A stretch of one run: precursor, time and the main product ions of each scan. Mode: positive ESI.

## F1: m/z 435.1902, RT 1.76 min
143.0377 [0.38]
153.0200 [0.14]
158.0897 [0.13]
161.0491 [0.62]
171.0326 [0.25]
179.0584 [0.40]
180.0580 [0.12]
189.0482 [0.54]
197.1334 [0.11]
198.0494 [0.14]
207.0545 [0.65]
208.0607 [0.11]
211.1449 [0.21]
225.0661 [0.59]
227.1428 [0.15]
229.1089 [0.11]
235.0512 [0.11]
247.1197 [0.19]
255.0724 [0.16]
275.1176 [0.38]
293.1277 [1.00]
294.1377 [0.11]
303.1111 [0.33]
321.1210 [0.96]
322.1226 [0.13]
339.1314 [1.00]
340.1367 [0.21]
433.2314 [0.18]

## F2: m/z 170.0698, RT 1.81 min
93.0346 [0.76]
98.0130 [0.76]
98.0598 [0.39]
110.0137 [0.55]
110.0354 [0.63]
110.9729 [0.47]
119.0161 [0.63]
122.0395 [0.55]
125.0613 [0.71]
126.0917 [0.57]
128.9787 [0.49]
132.9716 [0.41]
144.0652 [0.43]
147.9980 [0.25]
150.0124 [0.63]
151.0402 [1.00]
161.0630 [0.67]
170.0685 [0.33]

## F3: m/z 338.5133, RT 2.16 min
84.0800 [0.34]
104.0527 [0.12]
110.0713 [0.60]
111.0743 [0.04]
115.0849 [0.06]
120.0817 [0.11]
129.1016 [0.18]
130.0853 [0.11]
147.1127 [0.20]
155.0922 [0.04]
184.1101 [0.05]
189.1029 [0.04]
198.1049 [0.06]
217.1322 [0.14]
226.1281 [0.23]
226.1540 [0.11]
240.1265 [0.13]
244.1658 [1.00]
245.1295 [0.09]
245.1668 [0.10]
248.1498 [0.04]
250.1324 [0.05]
266.1619 [0.11]
274.1534 [0.08]
298.1573 [0.10]
312.1524 [0.14]
313.1833 [0.04]
320.1658 [0.05]

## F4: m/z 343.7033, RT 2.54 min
86.0972 [0.02]
112.0866 [0.12]
113.0710 [0.03]
115.0869 [0.02]
120.0808 [0.09]
127.0862 [0.10]
140.0820 [0.02]
142.0972 [0.30]
154.0992 [0.02]
155.0824 [0.06]
156.0953 [0.15]
157.1092 [0.05]
169.1082 [0.15]
183.1488 [0.06]
185.1653 [0.02]
186.1359 [0.12]
197.1035 [0.09]
214.1306 [0.32]
215.1323 [0.02]
216.1334 [0.04]
217.1333 [0.05]
229.1551 [1.00]
230.1578 [0.12]
311.1832 [0.11]

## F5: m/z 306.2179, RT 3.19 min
95.0828 [0.09]
107.0553 [0.11]
112.9888 [0.14]
130.0680 [0.11]
131.0542 [0.11]
132.0747 [0.09]
136.1044 [0.10]
137.0710 [0.68]
138.0740 [0.13]
144.0458 [0.10]
145.0884 [0.07]
150.1092 [0.13]
165.1377 [0.23]
166.1448 [0.11]
170.0985 [0.09]
174.0710 [0.08]
175.0678 [0.07]
181.1379 [0.15]
207.0663 [0.11]
222.2051 [0.09]
230.0976 [0.13]
236.1438 [0.12]
242.1826 [0.11]
251.1511 [0.11]
259.0855 [0.08]
279.2330 [0.12]
300.1093 [0.08]
306.2198 [1.00]

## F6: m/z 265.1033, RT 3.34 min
81.0708 [0.05]
108.0797 [0.04]
117.9979 [0.05]
118.0724 [0.06]
138.1020 [0.04]
143.0405 [0.04]
153.1010 [0.06]
185.9860 [0.04]
187.0385 [0.04]
190.9980 [0.04]
211.1427 [0.08]
215.0243 [0.05]
219.0900 [0.06]
222.0544 [0.05]
223.0573 [0.04]
223.1304 [0.04]
225.0407 [0.03]
227.0221 [0.03]
235.0108 [0.04]
236.1121 [0.03]
239.1662 [0.03]
242.1384 [0.04]
249.1236 [0.03]
265.1052 [1.00]

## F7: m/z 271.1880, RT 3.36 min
81.0575 [0.10]
88.0773 [0.43]
95.0882 [0.06]
102.0928 [0.06]
106.0879 [0.24]
109.0957 [0.08]
113.0580 [0.07]
133.0617 [0.07]
135.1223 [0.09]
139.0713 [0.16]
143.0845 [0.08]
165.1098 [0.09]
167.1391 [0.06]
184.0981 [0.07]
195.1370 [0.59]
207.0174 [0.09]
211.1520 [0.11]
228.1342 [0.09]
230.2454 [0.06]
236.0736 [0.06]
240.2356 [0.10]
252.1316 [0.06]
255.1575 [0.56]
255.2694 [0.14]
256.1119 [0.06]
256.1667 [0.21]
256.2662 [0.35]
271.1894 [1.00]

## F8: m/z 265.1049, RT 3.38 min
109.0799 [0.07]
111.0802 [0.06]
130.0208 [0.05]
149.1051 [0.03]
154.0529 [0.03]
174.0676 [0.05]
199.0225 [0.04]
199.1504 [0.06]
207.0666 [0.04]
210.9488 [0.04]
213.0703 [0.03]
218.1275 [0.05]
220.1221 [0.05]
225.0425 [0.04]
226.0388 [0.03]
232.1161 [0.05]
242.1375 [0.12]
242.2380 [0.04]
242.9160 [0.03]
243.1328 [0.04]
243.2730 [0.04]
246.1864 [0.04]
251.1437 [0.05]
263.1444 [0.05]
263.2328 [0.03]
265.1042 [1.00]

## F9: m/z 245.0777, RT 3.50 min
83.0482 [0.07]
86.0917 [0.09]
100.1132 [0.11]
105.0672 [0.09]
110.0619 [0.10]
114.0678 [0.09]
120.0786 [0.15]
121.0835 [0.20]
128.9936 [0.07]
129.0982 [0.08]
132.0956 [0.05]
154.0735 [0.05]
155.0296 [0.10]
155.1402 [0.07]
156.0093 [0.05]
161.0216 [0.05]
163.1460 [0.06]
174.1301 [0.10]
174.9952 [0.08]
178.0565 [0.08]
183.0779 [0.11]
184.2040 [0.07]
190.0817 [0.08]
198.1465 [0.06]
203.0405 [0.07]
218.1339 [0.07]
228.0820 [0.06]
245.0754 [1.00]

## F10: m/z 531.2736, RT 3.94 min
105.0722 [0.02]
111.0446 [0.04]
118.0856 [0.02]
119.0855 [1.00]
120.0876 [0.18]
133.0631 [0.16]
135.0825 [0.03]
229.1546 [0.02]
263.1254 [0.06]
367.1438 [0.06]
411.1805 [0.03]
415.2248 [0.03]
434.1876 [0.02]
437.1856 [0.02]
489.1383 [0.02]

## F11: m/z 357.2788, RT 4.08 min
79.0515 [0.05]
83.0836 [0.05]
109.1028 [0.07]
121.1030 [0.08]
132.0953 [0.05]
133.0595 [0.07]
133.1027 [0.06]
144.0914 [0.06]
149.1339 [0.08]
159.1220 [0.06]
161.1332 [0.13]
175.1503 [0.06]
181.1173 [0.12]
182.1095 [0.05]
189.1582 [0.05]
195.1346 [0.07]
201.1636 [0.08]
203.1861 [0.06]
207.1401 [0.08]
215.1768 [0.13]
235.1719 [0.07]
247.1685 [0.12]
257.1914 [0.07]
261.1864 [0.09]
275.1967 [0.10]
302.1968 [0.05]
309.0685 [0.05]
357.2800 [1.00]

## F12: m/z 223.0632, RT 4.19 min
97.1069 [0.46]
109.0648 [0.34]
110.9765 [0.39]
118.9602 [0.48]
126.0291 [0.30]
134.0877 [0.22]
143.0828 [0.36]
145.0946 [0.36]
148.9894 [0.31]
153.1049 [0.37]
155.1473 [0.30]
162.9686 [0.39]
172.9593 [0.33]
177.0407 [0.25]
179.1757 [0.28]
181.9434 [0.18]
182.0829 [0.48]
194.1190 [0.46]
194.9942 [0.42]
200.9751 [0.37]
207.0353 [1.00]
207.1059 [0.31]
207.1411 [0.78]
209.0247 [0.87]
214.9955 [0.34]
216.9693 [0.18]
223.0658 [0.90]

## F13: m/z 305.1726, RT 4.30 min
81.0353 [0.07]
81.0689 [0.09]
91.0542 [0.08]
107.0467 [0.08]
130.9604 [0.12]
133.0640 [0.04]
159.0923 [0.06]
171.9749 [0.08]
189.0936 [0.07]
201.1200 [0.05]
212.2301 [0.07]
215.0984 [0.08]
230.9285 [0.05]
240.0293 [0.06]
241.1150 [0.06]
244.1094 [0.04]
249.1180 [0.08]
265.0241 [0.05]
303.1187 [0.06]
303.1606 [0.13]
305.1750 [1.00]

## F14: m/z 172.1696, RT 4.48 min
83.0811 [0.14]
87.0252 [0.12]
90.9010 [0.07]
95.0817 [0.08]
96.0517 [0.10]
109.1049 [0.13]
128.9165 [0.07]
130.9635 [0.06]
131.9266 [0.05]
132.9036 [0.06]
136.0307 [0.13]
149.9402 [0.07]
154.0739 [0.09]
156.0307 [0.10]
158.0618 [0.11]
172.1711 [1.00]

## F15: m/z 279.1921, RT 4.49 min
120.9817 [0.10]
147.0402 [0.12]
152.9723 [0.10]
165.0785 [0.08]
177.0024 [0.06]
179.0762 [0.08]
191.0957 [0.05]
192.0131 [0.10]
193.0822 [0.11]
206.0807 [0.09]
218.1155 [0.13]
229.0796 [0.10]
255.1477 [0.14]
256.0836 [0.10]
257.0193 [0.11]
261.0612 [0.07]
261.1280 [0.07]
275.0898 [0.06]
279.1942 [1.00]

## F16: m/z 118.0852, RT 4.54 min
96.5168 [0.08]
118.0861 [1.00]

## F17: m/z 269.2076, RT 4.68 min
115.1114 [0.07]
133.0584 [0.10]
185.9861 [0.09]
207.1674 [0.09]
211.1398 [0.12]
229.0056 [0.09]
245.0769 [0.11]
269.2090 [1.00]

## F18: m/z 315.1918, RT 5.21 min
149.0623 [0.08]
191.0207 [0.12]
211.1490 [0.08]
213.1702 [0.07]
223.9459 [0.09]
224.9354 [0.13]
246.0359 [0.08]
267.0760 [0.07]
283.1510 [0.05]
289.1119 [0.09]
309.0715 [0.05]
312.9802 [0.09]
313.2211 [0.08]
315.1937 [1.00]

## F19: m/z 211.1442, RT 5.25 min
86.0966 [0.19]
86.9624 [0.05]
96.0790 [0.04]
98.0620 [0.12]
114.0942 [0.08]
122.0737 [0.06]
148.9932 [0.06]
150.1052 [0.07]
154.0676 [0.06]
155.1570 [0.07]
162.0063 [0.04]
167.1206 [0.07]
168.0761 [0.07]
172.9578 [0.05]
175.0598 [0.06]
178.0417 [0.08]
193.0825 [0.07]
194.0626 [0.06]
207.0656 [0.05]
211.1454 [1.00]

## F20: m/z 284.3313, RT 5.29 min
84.9595 [0.11]
97.0647 [0.11]
154.8963 [0.06]
156.0103 [0.07]
178.1779 [0.12]
184.8745 [0.14]
224.0886 [0.10]
227.9245 [0.07]
246.9190 [0.05]
255.8878 [0.14]
269.8745 [0.14]
281.1058 [0.13]
284.3279 [1.00]

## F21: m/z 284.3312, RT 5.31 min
85.0990 [0.09]
96.0815 [0.07]
111.0725 [0.09]
123.1105 [0.08]
167.1410 [0.09]
172.0280 [0.09]
179.0466 [0.09]
195.0250 [0.17]
207.9680 [0.12]
235.2416 [0.06]
240.2596 [0.06]
245.1317 [0.09]
256.1473 [0.11]
265.0798 [0.07]
265.8936 [0.05]
284.3310 [1.00]

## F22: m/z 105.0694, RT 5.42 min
79.0538 [0.21]
105.0692 [1.00]

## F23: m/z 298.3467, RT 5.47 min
79.0555 [0.08]
81.0655 [0.07]
85.0995 [0.12]
123.0798 [0.07]
124.1050 [0.06]
125.0947 [0.06]
127.1142 [0.07]
140.0429 [0.09]
141.1633 [0.08]
149.8423 [0.06]
150.0119 [0.09]
190.0679 [0.09]
193.0529 [0.07]
214.0826 [0.09]
238.0202 [0.07]
245.2201 [0.09]
253.1962 [0.07]
254.9498 [0.06]
255.9703 [0.06]
256.0406 [0.07]
273.0177 [0.08]
296.2943 [0.07]
298.3490 [1.00]

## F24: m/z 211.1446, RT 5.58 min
86.0594 [0.05]
99.9963 [0.06]
114.0939 [0.11]
122.0834 [0.05]
131.9296 [0.05]
154.0688 [0.04]
165.1003 [0.03]
167.0508 [0.04]
183.1473 [0.08]
195.0922 [0.06]
211.1454 [1.00]

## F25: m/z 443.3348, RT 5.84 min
101.9512 [0.03]
142.9607 [0.03]
173.9988 [0.05]
228.8727 [0.03]
240.9315 [0.04]
268.9716 [0.04]
283.0826 [0.03]
286.7085 [0.02]
289.2513 [0.02]
302.2385 [0.02]
325.8967 [0.04]
334.8253 [0.05]
345.9051 [0.03]
351.2553 [0.04]
354.1425 [0.04]
359.2391 [0.05]
377.2715 [0.04]
380.9020 [0.04]
381.3097 [0.05]
385.1711 [0.03]
405.9835 [0.02]
418.9872 [0.03]
423.0031 [0.04]
427.8352 [0.04]
441.0166 [0.05]
441.3707 [0.06]
443.3337 [1.00]

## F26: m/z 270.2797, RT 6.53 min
80.9498 [0.18]
95.0864 [0.06]
172.1730 [0.10]
194.1156 [0.08]
268.1364 [0.12]
270.2814 [1.00]

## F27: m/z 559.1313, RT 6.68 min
139.8880 [0.03]
191.0018 [0.02]
206.9006 [0.05]
207.0267 [0.02]
211.0275 [0.03]
223.0612 [0.02]
225.0417 [0.07]
225.0591 [0.09]
228.0258 [0.03]
229.0149 [0.04]
244.9905 [0.04]
248.9896 [0.02]
267.9997 [0.04]
295.1604 [0.03]
301.2139 [0.03]
302.0585 [0.03]
304.8195 [0.03]
319.0486 [0.02]
333.0756 [0.06]
347.1445 [0.03]
357.0749 [0.04]
373.1023 [0.03]
419.2793 [0.03]
483.1169 [0.04]
485.1565 [0.04]
526.1410 [0.03]
556.3179 [0.02]
559.1322 [1.00]

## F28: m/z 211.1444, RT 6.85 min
86.0979 [0.11]
98.0593 [0.07]
133.0592 [0.05]
136.9806 [0.03]
155.1590 [0.05]
165.1166 [0.03]
183.1447 [0.02]
185.0617 [0.04]
211.1455 [1.00]

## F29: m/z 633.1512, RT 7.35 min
92.0564 [0.03]
185.1645 [0.04]
207.0243 [0.03]
211.0968 [0.06]
218.0692 [0.04]
224.0675 [0.03]
226.0612 [0.03]
250.9488 [0.03]
258.0247 [0.03]
286.0288 [0.03]
287.0020 [0.04]
288.0173 [0.05]
298.0898 [0.04]
299.0605 [0.03]
300.0674 [0.05]
301.0584 [0.07]
350.9956 [0.03]
355.0592 [0.04]
357.0663 [0.06]
361.0307 [0.03]
371.0992 [0.04]
383.7638 [0.04]
545.9210 [0.03]
550.6464 [0.03]
562.3546 [0.05]
589.2206 [0.03]
613.1662 [0.04]
633.1505 [1.00]

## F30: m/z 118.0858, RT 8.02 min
76.9359 [0.08]
104.0156 [0.11]
113.0240 [0.09]
118.0876 [1.00]

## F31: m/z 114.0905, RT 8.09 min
74.9380 [0.07]
79.0558 [0.06]
99.0054 [0.17]
102.9426 [0.08]
109.0134 [0.11]
114.0927 [1.00]

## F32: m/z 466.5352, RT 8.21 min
80.9481 [0.02]
109.0136 [0.02]
141.0512 [0.02]
183.9745 [0.01]
196.8652 [0.01]
198.8591 [0.01]
214.2579 [0.01]
217.8519 [0.01]
270.3183 [0.01]
273.9618 [0.02]
284.8153 [0.03]
287.9051 [0.02]
386.3492 [0.01]
404.9839 [0.02]
466.5354 [1.00]

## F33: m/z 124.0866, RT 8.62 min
106.0711 [0.11]
124.0870 [1.00]

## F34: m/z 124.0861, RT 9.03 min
106.0718 [0.06]
124.0867 [1.00]

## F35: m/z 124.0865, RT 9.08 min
79.0541 [0.06]
83.0588 [0.11]
106.0696 [0.06]
124.0849 [1.00]

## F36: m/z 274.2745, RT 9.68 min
80.9468 [0.13]
95.0469 [0.12]
106.0876 [0.24]
107.0969 [0.08]
112.0378 [0.13]
122.0935 [0.09]
156.1037 [0.11]
254.2563 [0.08]
274.2776 [1.00]

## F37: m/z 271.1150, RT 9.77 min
82.9427 [0.08]
100.0732 [0.13]
106.0875 [0.07]
124.0869 [0.07]
183.0662 [0.09]
185.8901 [0.07]
190.8988 [0.17]
202.0050 [0.09]
230.1440 [0.07]
234.1560 [0.04]
254.0921 [0.07]
254.2502 [0.08]
271.1174 [1.00]

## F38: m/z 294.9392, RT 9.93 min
90.9754 [1.00]
97.1037 [0.14]
108.0869 [0.08]
117.0722 [0.09]
123.1190 [0.12]
158.9645 [0.28]
182.0909 [0.07]
193.1908 [0.08]
203.1087 [0.10]
213.1060 [0.07]
216.1081 [0.11]
226.9523 [0.07]
227.9696 [0.11]
233.1352 [0.08]
252.8761 [0.13]
254.1365 [0.05]
254.2808 [0.06]
279.1147 [0.08]
293.0883 [0.09]
293.1342 [0.07]

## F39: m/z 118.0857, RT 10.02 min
75.9239 [0.09]
76.9318 [0.63]
94.9436 [0.91]
104.9385 [0.11]
112.9536 [0.19]
113.0182 [0.09]
114.0191 [0.08]
118.0850 [1.00]

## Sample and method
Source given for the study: Homo sapiens
Mass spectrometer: maXis
Preparation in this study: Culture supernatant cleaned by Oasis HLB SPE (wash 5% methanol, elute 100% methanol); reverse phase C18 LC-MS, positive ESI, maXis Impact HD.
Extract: SPE, 100% methanol elution
Method: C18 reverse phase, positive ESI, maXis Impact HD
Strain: Propionibacterium acnes HL025PA1
Material: culture supernatant
Setting: anaerobic
Medium: reinforced clostridial medium
Data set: HMP cultures full set
Accession: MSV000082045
